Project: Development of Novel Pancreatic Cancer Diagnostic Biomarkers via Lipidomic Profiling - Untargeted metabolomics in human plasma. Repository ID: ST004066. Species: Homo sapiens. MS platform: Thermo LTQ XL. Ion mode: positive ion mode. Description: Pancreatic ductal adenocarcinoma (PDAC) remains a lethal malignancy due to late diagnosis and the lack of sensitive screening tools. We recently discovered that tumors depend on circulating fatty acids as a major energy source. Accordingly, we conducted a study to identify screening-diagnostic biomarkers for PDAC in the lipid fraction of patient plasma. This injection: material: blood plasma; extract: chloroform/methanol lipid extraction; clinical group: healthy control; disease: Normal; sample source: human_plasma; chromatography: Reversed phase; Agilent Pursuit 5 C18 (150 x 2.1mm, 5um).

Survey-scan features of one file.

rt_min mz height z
0.18 199.168 3.2e5 -
0.25 121.121 3.8e7 -
0.30 191.022 3.7e5 -
0.49 199.168 3.6e5 -
0.68 121.121 4.1e7 -
0.83 199.168 3.0e5 -
1.04 121.121 5.2e7 -
1.04 103.111 2.5e7 -
1.05 199.168 5.8e5 -
1.05 115.260 5.7e5 -
1.05 185.116 4.7e5 -
1.09 138.906 1.2e6 -
1.10 162.112 2.1e6 -
1.10 80.947 1.6e6 -
1.10 203.052 8.3e6 -
1.11 116.070 2.7e6 -
1.14 156.041 1.1e6 -
1.14 83.046 1.0e7 -
1.14 136.047 1.5e6 -
1.14 216.922 1.3e6 -
1.17 140.067 2.6e6 -
1.17 114.065 1.7e6 -
1.18 118.086 4.2e6 -
1.20 281.171 2.8e6 -
1.20 157.083 2.1e6 -
1.21 158.963 3.7e6 -
1.21 226.950 3.5e6 -
1.21 219.025 3.0e6 -
1.21 115.036 1.2e6 -
1.22 90.976 4.3e6 -
1.22 242.924 1.6e6 -
1.22 106.950 1.3e6 -
1.26 122.057 1.3e6 -
1.30 166.085 3.0e6 -
1.31 132.101 7.1e6 -
1.32 205.096 1.1e6 -
1.34 245.134 1.8e6 -
1.40 205.074 1.6e6 -
1.42 145.016 1.6e6 -
1.48 207.158 6.1e6 -
